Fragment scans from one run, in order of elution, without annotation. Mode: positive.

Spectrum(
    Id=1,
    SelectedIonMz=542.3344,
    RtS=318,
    masses=np.array([89.0595,103.0720,117.0901,133.0868,145.1230,147.1012,175.1312,191.1334,205.1471,216.1314,219.1570,253.1563,301.9455,324.8394,382.8926,465.3142,515.1625,539.3392,539.8315,539.8604,540.3555,542.3340]),
    heights=np.array([4,7,4,7,3,12,5,5,6,3,4,3,3,3,3,3,3,4,9,9,11,100])
)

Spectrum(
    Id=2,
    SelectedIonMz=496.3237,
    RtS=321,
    masses=np.array([87.0808,89.0605,103.0749,117.0926,131.0908,131.1142,133.0876,147.1018,161.1180,173.0454,175.1363,176.1376,187.1364,216.1332,258.2305,267.1669,267.1861,289.6794,299.1850,313.1850,333.7954,368.8695]),
    heights=np.array([42,33,78,100,19,19,69,31,50,20,32,26,18,35,17,26,20,18,23,21,24,26])
)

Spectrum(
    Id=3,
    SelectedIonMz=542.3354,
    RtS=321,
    masses=np.array([101.0599,103.0766,117.0926,133.0878,160.1042,177.1163,194.1465,202.1186,213.1003,221.1621,245.8814,262.1654,264.1787,338.8844,425.7588,429.2629,508.7971,533.9222,539.3299,539.8315,540.3585,542.3339]),
    heights=np.array([8,9,28,12,6,10,7,8,6,6,7,7,7,7,6,6,6,6,11,12,10,100])
)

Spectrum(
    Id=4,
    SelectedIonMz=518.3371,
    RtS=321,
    masses=np.array([89.0584,103.0765,117.0908,131.1065,133.0881,147.1016,161.1156,191.1293,205.1423,236.1593,321.1838,323.0475,346.1741,353.8695,363.1689,419.4773,435.2645,445.2765,493.2926,498.4801,507.9921,516.5020]),
    heights=np.array([39,100,56,37,18,18,35,44,41,21,16,17,17,20,18,21,18,18,17,24,17,17])
)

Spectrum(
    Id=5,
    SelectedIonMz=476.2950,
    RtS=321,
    masses=np.array([89.0623,103.0745,132.1113,177.1103,179.0669,191.1035,217.0709,217.9178,232.8864,243.0355,243.0916,320.9913,340.9325,353.3643,376.8198,391.2266,427.0022,461.9818,473.2979,473.7817,473.8201,476.2980]),
    heights=np.array([12,28,10,7,9,8,8,9,8,8,8,11,8,10,10,11,7,8,11,8,9,100])
)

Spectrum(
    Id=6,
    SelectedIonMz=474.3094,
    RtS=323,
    masses=np.array([89.0606,103.0732,117.0912,133.0840,147.1012,175.1316,191.1328,205.1416,224.1547,262.1385,267.9179,281.1652,307.1483,315.1914,360.8420,384.8837,391.2513,404.8293,410.8372,417.7410,429.2314,461.2230]),
    heights=np.array([63,47,100,44,91,36,59,61,29,33,36,35,32,31,34,41,30,42,30,33,35,57])
)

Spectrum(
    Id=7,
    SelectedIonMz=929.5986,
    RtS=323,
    masses=np.array([146.0886,148.1002,215.8758,337.0940,419.1987,453.0408,504.8065,551.2833,568.9631,619.2184,630.0828,682.7002,713.3509,719.0297,769.6763,777.0198,808.2294,811.7285,867.0623,925.6646,926.6492,929.5980]),
    heights=np.array([2,4,5,3,3,3,3,2,4,3,5,3,2,3,3,3,4,4,4,4,5,100])
)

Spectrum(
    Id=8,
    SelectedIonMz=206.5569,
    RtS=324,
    masses=np.array([80.9476,105.0331,160.9859,166.0927,169.9927,179.0046,180.0072,184.0008,185.9561,192.8762,195.0445,197.0130,205.0353]),
    heights=np.array([9,100,4,14,12,12,11,7,8,8,12,14,12])
)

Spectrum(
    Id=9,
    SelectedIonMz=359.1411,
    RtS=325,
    masses=np.array([132.1046,154.9312,165.1279,172.9453,190.9531,208.9588,225.1560,248.0918,248.9930,255.2305,259.1768,273.0605,305.1154,320.2515,323.1164,326.8673,341.1322,342.1385,342.2013,343.1335,350.8056,359.1407]),
    heights=np.array([7,8,7,7,22,6,5,5,8,8,8,7,14,7,14,8,100,6,6,6,8,97])
)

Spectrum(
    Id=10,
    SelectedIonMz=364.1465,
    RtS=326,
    masses=np.array([85.0993,140.9141,172.9419,190.9523,213.9658,259.2049,270.9091,272.8812,280.1895,286.0760,291.1523,292.8437,323.1380,327.8484,341.1273,342.1254,343.1222,343.1686,345.1220,346.8689,359.1407,359.1848]),
    heights=np.array([27,30,30,24,28,25,27,21,19,28,16,10,19,26,61,51,12,20,14,16,100,16])
)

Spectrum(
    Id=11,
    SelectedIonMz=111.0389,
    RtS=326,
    masses=np.array([79.0179,88.0252,91.0298,91.0680,97.9891,100.9971]),
    heights=np.array([100,66,18,20,100,18])
)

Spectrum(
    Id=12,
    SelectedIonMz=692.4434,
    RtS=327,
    masses=np.array([89.0600,91.0535,117.0891,133.0874,147.0996,161.1158,172.1082,195.1134,205.1425,245.1835,267.1951,295.2572,315.1820,372.8059,443.2812,467.8221,505.8168,611.3380,620.9855,667.4418,689.4120,690.9028]),
    heights=np.array([39,37,85,60,68,100,33,32,65,34,33,34,33,41,34,31,30,40,32,32,34,38])
)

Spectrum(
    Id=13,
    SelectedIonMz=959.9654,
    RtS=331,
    masses=np.array([133.0845,195.1363,268.9444,268.9798,283.6981,337.8534,405.2662,406.1425,420.7134,427.2266,490.7631,588.9135,604.2108,628.0681,648.3942,651.0453,652.7684,655.3698,718.4011,815.4642,909.0649,959.9601]),
    heights=np.array([30,22,12,12,13,14,17,17,18,16,14,15,16,21,32,14,22,18,14,13,17,100])
)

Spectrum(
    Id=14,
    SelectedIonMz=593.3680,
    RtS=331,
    masses=np.array([89.0598,103.0748,117.0931,118.0942,121.0996,129.0911,131.1089,133.0843,147.1035,161.1154,165.1014,177.1160,180.1057,191.1242,337.1107,361.2204,361.8440,549.3397,590.6398,590.8884,591.3953,593.3644]),
    heights=np.array([4,6,8,3,3,5,9,6,11,7,4,4,4,7,4,4,3,4,4,11,8,100])
)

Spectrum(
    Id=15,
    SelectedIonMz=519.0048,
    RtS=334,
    masses=np.array([87.0450,89.0611,90.0670,103.0757,117.0910,133.0866,147.1001,161.1170,165.1012,201.0828,247.9336,262.1235,303.1733,327.8817,343.3603,369.2620,447.2595,499.0100,499.4971,505.5192,507.4883,507.9964]),
    heights=np.array([49,78,60,90,44,63,86,58,53,41,46,50,51,44,46,51,63,55,44,47,100,46])
)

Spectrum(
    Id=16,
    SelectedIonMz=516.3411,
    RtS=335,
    masses=np.array([89.0553,103.0745,117.0909,133.0897,147.1054,161.1182,165.1070,177.1114,191.1320,217.0761,249.1758,290.0593,355.3221,411.9675,430.8581,437.1472,460.5174,477.4641,494.2873,498.4923,498.6552,507.4978]),
    heights=np.array([19,100,96,34,84,25,31,59,42,19,19,23,19,20,23,22,26,21,19,28,33,39])
)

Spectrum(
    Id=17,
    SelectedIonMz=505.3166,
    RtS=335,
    masses=np.array([103.0743,133.0839,147.1066,177.1139,191.1293,205.1431,219.9744,235.0877,235.1462,253.1695,287.1185,312.3833,352.3887,370.0525,378.3803,475.2804,476.2767,481.9789,498.4984,502.8063,503.3169,505.3141]),
    heights=np.array([71,52,23,23,20,17,17,14,17,15,28,14,22,15,15,15,15,15,28,29,15,100])
)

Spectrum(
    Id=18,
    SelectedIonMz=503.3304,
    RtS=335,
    masses=np.array([101.0599,117.0911,133.0859,147.1019,161.1187,165.1092,177.1083,178.1095,191.1285,194.1165,201.1316,221.1442,223.1537,231.1193,233.1678,237.1704,279.1814,329.9063,398.8498,425.9704,449.9498,462.0214]),
    heights=np.array([41,100,46,37,39,28,41,26,35,20,21,22,31,28,18,28,32,25,23,27,23,20])
)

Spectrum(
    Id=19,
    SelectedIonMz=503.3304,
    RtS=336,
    masses=np.array([89.0628,101.0607,103.0741,117.0900,121.0881,133.0888,147.1028,181.1185,187.0983,191.1278,209.1237,257.1344,263.1899,271.1549,275.8614,359.8672,370.1971,379.7805,396.2725,479.2817,486.8040,489.3132]),
    heights=np.array([47,36,79,100,29,39,48,33,24,25,27,24,29,27,32,38,29,26,25,28,28,30])
)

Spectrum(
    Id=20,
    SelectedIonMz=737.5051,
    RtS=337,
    masses=np.array([89.0595,107.0844,114.0631,200.0882,208.0619,279.1588,300.1266,331.2581,353.8415,480.3109,482.8530,503.7478,533.1899,548.1700,575.8218,584.8087,588.2601,595.6671,608.6746,642.1535,733.9613,737.5052]),
    heights=np.array([4,3,4,4,3,4,3,3,4,3,3,3,4,3,3,3,4,4,4,4,5,100])
)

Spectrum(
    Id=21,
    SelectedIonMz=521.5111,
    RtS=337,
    masses=np.array([103.0766,104.0791,133.0874,134.0977,140.0971,152.0621,175.1379,177.1138,184.0700,191.1323,198.1329,227.8086,238.1665,239.9349,399.2146,421.2235,498.5009,507.5006,508.0247,514.7731,519.3297,519.9555]),
    heights=np.array([100,40,89,40,42,40,37,61,81,68,42,58,45,36,38,61,38,71,58,40,40,43])
)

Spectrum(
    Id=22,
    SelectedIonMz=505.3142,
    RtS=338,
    masses=np.array([89.0606,103.0774,129.0905,133.0887,172.1015,173.1161,177.1210,191.1242,197.0437,199.0912,205.1388,220.1618,305.1220,368.8876,400.3600,416.7618,447.3064,451.4964,502.2791,502.3115,502.8057,505.3160]),
    heights=np.array([17,55,15,21,16,16,21,16,19,16,15,16,15,16,19,16,17,17,18,23,19,100])
)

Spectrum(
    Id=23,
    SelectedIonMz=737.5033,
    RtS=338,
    masses=np.array([133.0905,182.0992,196.1380,202.1095,265.0773,277.1721,327.1811,391.1816,394.2380,408.1950,421.9477,469.7934,496.8151,527.7156,566.2845,571.5853,603.7953,643.2071,647.9476,695.8705,700.2714,737.5082]),
    heights=np.array([4,6,5,4,8,5,4,4,4,4,4,5,4,5,4,5,3,3,3,4,4,100])
)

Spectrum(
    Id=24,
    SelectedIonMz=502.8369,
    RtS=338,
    masses=np.array([81.0303,103.0759,133.0874,166.0921,167.1053,173.1156,223.1583,230.1569,249.1709,274.8826,279.1801,284.9226,293.1960,384.8704,429.0263,429.8322,440.7949,451.4926,479.9540,481.2845,500.7999,502.8300]),
    heights=np.array([66,76,82,72,58,95,49,77,94,60,51,63,51,51,49,49,59,100,52,78,65,56])
)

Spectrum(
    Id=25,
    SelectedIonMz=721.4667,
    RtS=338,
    masses=np.array([103.0768,161.1191,191.1287,261.0153,269.2110,297.1715,316.8471,373.7716,382.8246,418.2107,423.2927,449.7575,463.1654,506.3779,516.9169,533.1627,584.8117,587.7715,683.3456,719.4076,719.7677,719.9162]),
    heights=np.array([64,58,65,48,43,44,43,50,45,44,48,59,43,49,43,56,43,43,47,100,43,71])
)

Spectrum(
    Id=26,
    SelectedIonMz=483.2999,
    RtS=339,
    masses=np.array([147.1048,175.1469,177.1087,191.1419,192.8899,214.9328,235.1611,245.0635,247.1122,250.1644,257.1037,302.8686,308.9031,319.0193,349.7145,374.2675,395.8133,403.2459,464.8806,466.9658,481.2856,483.3055]),
    heights=np.array([15,8,9,10,9,9,22,7,10,9,8,9,10,8,8,13,11,9,9,11,19,100])
)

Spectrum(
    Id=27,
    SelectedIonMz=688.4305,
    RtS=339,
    masses=np.array([117.0968,133.0852,147.1014,161.1176,177.1112,227.1544,294.2065,342.0277,342.8722,361.1802,375.2185,425.3353,428.3481,435.2514,510.7363,521.7889,577.3481,643.7507,666.7920,685.9470,686.4227,688.4334]),
    heights=np.array([5,13,15,8,5,5,6,6,5,5,5,6,4,6,5,5,6,7,4,15,8,100])
)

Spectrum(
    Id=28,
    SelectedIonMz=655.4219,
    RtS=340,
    masses=np.array([89.0621,103.0732,104.0794,117.0914,118.0954,131.1058,133.0850,147.1001,161.1149,177.1094,187.1125,206.1488,237.1685,242.0233,307.8998,382.8766,477.2660,501.8116,544.2380,559.2692,607.3741,653.3808]),
    heights=np.array([30,41,19,100,21,25,39,45,13,52,26,18,15,13,15,13,18,14,14,15,15,17])
)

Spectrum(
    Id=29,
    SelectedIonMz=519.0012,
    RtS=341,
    masses=np.array([104.1067,112.0825,177.1137,184.0744,194.9142,234.9956,246.9256,248.9119,269.0350,282.2750,287.0719,301.8572,363.3662,395.4878,455.7458,459.0128,459.2584,472.8988,498.4924,507.4968,509.4852,517.5001]),
    heights=np.array([21,19,21,41,24,17,26,30,22,19,24,21,26,20,22,20,20,18,41,100,22,18])
)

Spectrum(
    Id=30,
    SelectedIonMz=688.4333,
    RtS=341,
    masses=np.array([87.0405,117.0886,161.1197,177.1130,357.8213,383.0768,402.7819,431.8187,435.8438,444.8197,451.2083,453.7861,477.7224,479.7946,486.8162,571.7867,585.8692,598.8632,685.9213,685.9518,686.4441,688.4345]),
    heights=np.array([10,9,13,9,11,13,10,12,9,9,11,8,12,9,14,9,13,9,13,11,28,100])
)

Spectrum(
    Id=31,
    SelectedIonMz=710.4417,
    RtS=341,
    masses=np.array([89.0559,115.9590,147.1027,177.1374,221.1348,283.1786,328.1705,380.1083,432.7895,459.2810,465.8379,477.5010,500.7697,504.4193,519.7909,521.3888,633.8057,646.7623,654.7250,675.3981,708.4644,710.4443]),
    heights=np.array([46,33,43,32,36,44,40,48,33,31,39,31,30,30,34,29,39,35,30,40,94,100])
)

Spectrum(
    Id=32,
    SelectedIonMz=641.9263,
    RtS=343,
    masses=np.array([103.0768,117.0909,141.1283,147.1019,161.1202,177.0884,191.1281,205.1451,262.1529,302.1012,329.3878,384.1933,418.0077,425.2999,439.7982,469.2571,498.8282,507.6205,583.2664,603.7540,612.9821,641.9177]),
    heights=np.array([68,100,41,43,68,49,45,67,45,40,43,57,41,48,40,43,44,56,41,43,41,97])
)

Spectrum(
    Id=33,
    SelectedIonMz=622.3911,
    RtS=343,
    masses=np.array([117.0905,175.1380,209.1317,213.1583,247.9272,267.1757,287.1353,333.0130,374.2321,510.8350,519.3146,524.0366,540.0059,553.6807,564.3635,585.3469,602.9247,603.4067,604.2244,619.9136,620.4100,622.3884]),
    heights=np.array([7,8,7,7,8,8,8,7,8,9,13,8,10,7,6,7,7,6,7,22,22,100])
)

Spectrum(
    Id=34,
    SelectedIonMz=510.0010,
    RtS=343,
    masses=np.array([101.0581,147.0991,162.1177,177.9846,192.1263,194.1611,205.1461,299.9569,329.9039,339.2165,363.1978,365.1749,429.6846,448.3196,451.4966,480.1235,488.2705,498.5015,498.9865,507.5049,507.9923,508.4966]),
    heights=np.array([32,42,35,31,27,41,32,28,41,33,26,28,49,33,35,27,25,40,25,100,54,30])
)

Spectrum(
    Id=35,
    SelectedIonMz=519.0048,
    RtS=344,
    masses=np.array([87.0455,132.0527,151.0981,161.1174,172.0098,197.1275,235.1588,248.9147,265.0108,280.1990,305.2486,321.9324,323.3883,335.0460,375.9061,398.0396,426.8377,449.2808,498.4962,507.4924,508.0049,517.1934]),
    heights=np.array([19,19,18,32,23,26,21,16,19,20,13,19,18,23,22,14,18,15,100,92,42,27])
)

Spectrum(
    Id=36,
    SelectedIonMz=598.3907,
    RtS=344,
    masses=np.array([117.0909,145.0890,147.0961,205.1528,206.1493,217.1082,219.1673,229.0930,260.1653,291.1881,295.2305,309.1949,421.7656,477.7932,487.4468,503.3682,516.0309,519.3148,565.3502,595.9512,596.3320,598.3929]),
    heights=np.array([100,50,72,41,41,55,50,44,53,43,36,59,42,38,44,42,37,45,47,38,45,95])
)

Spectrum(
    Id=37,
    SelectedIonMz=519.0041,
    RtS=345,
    masses=np.array([101.0611,107.1078,119.0714,133.0859,145.0812,147.1014,181.0636,191.1240,193.1624,213.1309,235.1541,259.9163,293.0058,395.4880,399.9208,404.4963,430.2978,451.4860,480.4811,492.9559,498.4875,507.4971]),
    heights=np.array([18,16,18,19,17,18,19,35,25,18,22,20,22,21,22,20,19,22,19,18,100,89])
)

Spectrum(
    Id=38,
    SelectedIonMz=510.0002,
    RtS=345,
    masses=np.array([117.0907,141.0749,147.1099,176.1206,177.1193,207.0524,291.1206,345.1836,346.9323,359.2276,402.2584,413.2706,413.9226,422.8524,426.2895,470.9471,498.5109,498.9961,499.5164,503.1955,507.5006,508.0036]),
    heights=np.array([49,46,34,34,29,33,27,21,22,25,23,21,26,24,24,21,92,26,23,26,100,75])
)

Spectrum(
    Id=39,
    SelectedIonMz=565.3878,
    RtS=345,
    masses=np.array([103.0798,115.0746,117.0905,118.0925,131.1092,161.1223,177.1095,206.1423,245.2370,271.8803,275.8533,279.1808,319.1811,351.2881,351.3405,397.0379,445.3468,448.8584,476.0970,530.7871,555.9650,558.3810]),
    heights=np.array([34,31,88,38,43,100,26,29,32,46,27,61,39,34,34,28,31,33,30,35,27,26])
)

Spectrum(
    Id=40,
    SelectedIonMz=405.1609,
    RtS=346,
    masses=np.array([161.1177,173.0354,187.0288,240.1198,277.0054,285.1541,287.0808,301.9109,314.8473,350.1350,350.8519,361.0598,361.2172,367.1445,368.1520,370.1237,373.8923,387.1563,387.2131,390.1813,402.3361,405.1606]),
    heights=np.array([22,17,16,29,21,13,15,20,20,12,15,25,16,14,13,14,22,25,14,12,14,100])
)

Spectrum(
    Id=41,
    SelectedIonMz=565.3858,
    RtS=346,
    masses=np.array([83.0891,89.0591,103.0747,117.0907,132.1210,133.0852,148.1047,205.1442,252.1823,276.9491,331.1723,333.6721,349.1979,361.2184,392.2115,436.8267,441.3255,461.5196,466.2319,497.8104,541.0385,563.8551]),
    heights=np.array([34,78,52,100,39,79,39,33,34,32,32,40,26,27,31,34,30,33,27,35,33,39])
)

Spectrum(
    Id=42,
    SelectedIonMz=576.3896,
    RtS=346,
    masses=np.array([117.0912,129.0912,148.1078,161.1174,191.1344,204.1069,255.1485,283.9091,325.2209,356.1483,416.2798,425.7693,435.9717,445.3342,447.3416,472.3072,485.7709,530.8652,561.3513,561.4825,573.4172,574.7155]),
    heights=np.array([100,78,62,87,75,90,62,57,74,72,56,66,55,65,58,76,58,71,57,62,57,95])
)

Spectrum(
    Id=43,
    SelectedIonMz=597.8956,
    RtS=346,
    masses=np.array([89.0592,103.0748,117.0920,131.1050,133.0870,143.0868,158.0900,199.0923,219.1510,228.1347,246.1469,251.0698,257.1335,358.2482,359.8564,413.2794,485.3896,501.6636,577.6440,579.2731,595.4332,597.8965]),
    heights=np.array([39,76,95,87,47,64,50,42,45,40,51,47,42,43,51,41,51,42,40,40,50,100])
)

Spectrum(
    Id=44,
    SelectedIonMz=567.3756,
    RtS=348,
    masses=np.array([103.0768,117.0914,131.0768,161.1204,193.1462,199.0942,252.1726,277.0969,306.8767,325.2144,330.2273,339.2297,367.1833,395.1517,412.8252,414.1918,423.7183,500.8675,507.2997,532.7682,558.9097,565.6507]),
    heights=np.array([88,100,29,61,26,29,24,26,24,38,25,31,29,26,34,43,31,33,30,38,33,35])
)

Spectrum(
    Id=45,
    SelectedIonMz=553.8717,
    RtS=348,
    masses=np.array([101.0606,103.0750,117.0909,131.1117,172.1138,175.1383,191.1266,192.1468,206.1491,283.1620,285.1631,287.0259,315.1665,413.2592,431.2769,435.2396,444.8431,472.0096,510.2070,536.3018,538.9794,553.8795]),
    heights=np.array([94,95,100,47,38,41,30,52,32,49,39,34,33,29,30,35,31,49,47,36,29,66])
)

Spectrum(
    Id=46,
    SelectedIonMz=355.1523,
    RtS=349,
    masses=np.array([142.9423,282.2910,286.8824,288.9286,305.9017,308.9053,309.9161,315.2099,323.1468,338.9072,340.0811,345.7863,348.2155,351.1844,353.1588,353.1993,355.1493]),
    heights=np.array([6,6,4,4,6,5,5,5,6,4,4,2,4,3,2,6,100])
)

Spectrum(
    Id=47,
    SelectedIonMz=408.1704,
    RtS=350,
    masses=np.array([113.1364,181.0494,189.0134,243.1617,279.1839,285.1534,287.1926,303.1651,310.6852,360.1638,367.1443,369.1404,376.1911,382.3291,383.1222,385.0802,385.1161,385.1552,387.1645,388.8877,396.6516,406.2420]),
    heights=np.array([32,33,26,75,53,26,57,79,31,30,78,22,39,22,25,23,23,100,26,31,29,27])
)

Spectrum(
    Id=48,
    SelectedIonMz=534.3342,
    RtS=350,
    masses=np.array([87.0596,104.0460,117.0926,120.0288,218.1173,223.1598,237.9623,238.1924,249.1697,253.1062,267.0028,310.9028,351.1339,380.9034,446.0159,459.3236,507.2973,531.3394,531.8607,532.4403,532.8299,534.3324]),
    heights=np.array([25,17,57,21,27,19,18,21,18,20,17,33,24,18,20,22,34,32,48,26,17,100])
)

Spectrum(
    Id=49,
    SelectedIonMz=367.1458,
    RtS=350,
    masses=np.array([212.8574,221.1178,223.1355,242.1471,243.1582,261.1697,263.1787,269.1823,272.8302,277.1720,279.1858,287.1859,288.1905,289.1688,297.8921,300.9149,303.1885,305.2029,306.2049,323.2050,350.1568,367.1426]),
    heights=np.array([11,13,20,10,13,8,9,16,10,11,28,72,10,10,8,10,10,36,10,14,9,100])
)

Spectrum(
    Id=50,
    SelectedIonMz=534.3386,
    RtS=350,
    masses=np.array([131.1524,182.1129,185.1322,187.1063,205.1485,221.1375,224.1159,253.9125,263.1291,263.9158,273.1486,303.8297,306.3397,340.3600,362.8419,373.2248,398.8509,405.8692,416.2641,511.5152,531.8532,534.3390]),
    heights=np.array([11,18,14,11,11,16,13,14,11,16,11,13,15,15,11,11,11,16,11,10,14,100])
)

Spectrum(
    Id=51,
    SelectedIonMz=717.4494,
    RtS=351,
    masses=np.array([93.0678,117.0925,134.0917,147.1006,187.1352,199.1346,277.2133,297.1911,309.2747,409.2734,413.2682,497.8177,563.6735,605.8023,608.0914,679.4130,714.3674,714.8888,714.9627,715.4376,715.4776,717.4545]),
    heights=np.array([11,15,12,15,15,16,13,10,24,11,11,10,11,11,15,15,13,11,25,20,12,100])
)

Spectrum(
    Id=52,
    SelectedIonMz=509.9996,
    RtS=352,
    masses=np.array([75.0453,117.0911,118.0968,131.1068,147.1029,155.0696,175.1552,194.1201,276.1149,292.1480,311.9754,329.8747,338.2578,366.3366,366.8762,416.7738,440.1496,498.4971,498.7406,498.9985,507.4895,508.3310]),
    heights=np.array([35,100,42,37,45,32,34,35,32,31,27,40,27,28,44,27,32,69,33,60,87,29])
)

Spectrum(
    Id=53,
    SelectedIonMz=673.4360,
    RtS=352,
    masses=np.array([109.1038,131.1044,133.0874,175.0970,205.1929,238.1452,238.1693,253.1649,310.2234,400.3542,423.2953,445.2951,454.7465,496.8199,506.3139,554.0705,574.2759,626.9858,641.4132,670.2975,670.5507,671.4568]),
    heights=np.array([49,48,91,100,50,46,52,54,46,48,46,49,81,56,48,72,48,54,52,58,62,64])
)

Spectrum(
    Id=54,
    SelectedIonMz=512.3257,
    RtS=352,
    masses=np.array([85.0658,103.0750,117.0949,221.1362,222.9235,246.0999,289.1368,290.9000,305.1402,311.0577,345.8410,348.0318,373.2111,392.3644,463.2773,483.8311,491.9885,493.5118,497.2809,498.5125,508.0030,512.3287]),
    heights=np.array([18,48,28,14,18,22,15,27,21,16,17,17,16,21,15,23,15,16,14,19,24,100])
)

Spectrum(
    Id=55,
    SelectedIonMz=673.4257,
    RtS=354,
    masses=np.array([103.0747,133.0864,180.1034,221.1385,274.1724,279.1822,392.2833,412.2031,413.6803,507.2709,507.4707,507.7975,524.9828,536.1799,550.2614,580.7958,662.0568,665.1824,670.3560,671.3965,671.9097,673.4266]),
    heights=np.array([15,9,10,11,9,10,9,10,11,9,9,12,9,11,9,9,14,11,9,14,10,100])
)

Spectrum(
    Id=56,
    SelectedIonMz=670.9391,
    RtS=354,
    masses=np.array([89.0586,117.0938,159.0342,177.1152,217.1072,249.1699,314.8345,347.1552,369.3527,387.2276,442.8427,445.2846,476.8397,563.5410,570.3193,599.0182,618.0608,618.7477,635.7487,667.4163,668.5406,670.9413]),
    heights=np.array([47,39,41,76,38,49,41,49,47,44,40,40,40,52,53,57,40,41,57,40,40,100])
)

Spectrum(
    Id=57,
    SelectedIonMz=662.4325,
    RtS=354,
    masses=np.array([89.0633,103.0766,117.0922,133.1013,147.1036,161.1077,191.1213,240.1454,249.9393,257.1165,263.1866,271.1342,283.1743,423.8068,425.3488,430.3385,467.4672,486.3193,502.8459,516.2763,612.3395,623.3694]),
    heights=np.array([64,100,98,36,35,34,33,27,32,32,36,28,32,34,26,28,27,28,32,26,29,32])
)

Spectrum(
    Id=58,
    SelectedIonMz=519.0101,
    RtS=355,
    masses=np.array([113.0602,134.0949,240.1451,249.1688,292.9048,339.1024,342.8810,351.1697,369.9496,402.6648,412.7603,417.8728,429.7894,434.1564,462.8001,480.4738,498.4889,503.2473,507.4969,507.6173,507.9819,517.3374]),
    heights=np.array([18,15,14,21,19,12,18,12,13,17,18,13,18,21,17,16,23,16,100,20,17,46])
)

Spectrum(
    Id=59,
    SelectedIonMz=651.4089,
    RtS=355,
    masses=np.array([90.0628,103.0732,133.0914,148.1066,163.1297,177.1144,227.1978,238.1442,295.8661,298.1441,311.1970,325.8017,329.1870,382.2367,474.8746,504.8077,506.3444,574.8223,635.3928,636.8495,649.4300,651.4118]),
    heights=np.array([26,37,29,23,22,36,20,24,24,22,24,28,27,29,23,21,29,23,26,29,68,100])
)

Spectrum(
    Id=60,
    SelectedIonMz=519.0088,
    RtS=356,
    masses=np.array([80.0615,103.0755,133.0804,180.1037,187.1328,259.0839,266.1325,320.2387,321.9652,370.4512,402.7338,412.2135,458.3653,488.7781,498.5010,498.6626,507.5038,507.7942,510.0186,510.5286,516.9999,517.3323]),
    heights=np.array([22,34,15,15,16,15,14,14,19,19,17,19,18,14,28,24,78,15,15,22,14,100])
)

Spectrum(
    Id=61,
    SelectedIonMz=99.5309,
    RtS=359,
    masses=np.array([82.9947,88.0230,97.0290]),
    heights=np.array([44,100,50])
)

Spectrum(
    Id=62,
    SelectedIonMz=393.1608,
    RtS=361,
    masses=np.array([133.0847,203.1236,205.1530,243.1639,257.1409,261.1726,275.1541,287.1881,297.2379,305.1964,313.2213,331.2183,332.2208,344.3529,349.2226,351.2341,352.6806,365.3686,367.1160,377.1974,382.0539,382.3618]),
    heights=np.array([22,22,29,35,34,24,26,25,100,36,24,29,37,23,46,31,49,32,23,39,36,26])
)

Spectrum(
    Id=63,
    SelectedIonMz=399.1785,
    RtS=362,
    masses=np.array([132.9863,201.0336,232.9346,235.1664,270.2278,282.2903,283.8896,285.0246,296.2846,297.2773,312.1050,322.8665,323.3428,349.2374,368.8721,378.9469,381.4151,382.1901,392.2330,397.2563,397.2875,399.1809]),
    heights=np.array([6,4,11,6,7,6,10,5,12,7,6,6,7,5,8,6,5,3,9,6,30,100])
)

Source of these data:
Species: Homo sapiens
Mass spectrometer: maXis
Study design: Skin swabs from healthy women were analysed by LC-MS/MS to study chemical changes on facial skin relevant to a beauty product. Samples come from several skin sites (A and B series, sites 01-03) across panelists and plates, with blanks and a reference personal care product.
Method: C18 reverse phase, ESI positive, maXis
Clinical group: healthy
Extract: ethanol-water 1:1
Material: facial skin swab
Study: Shiseido skin samples
Keywords: skin, beauty products
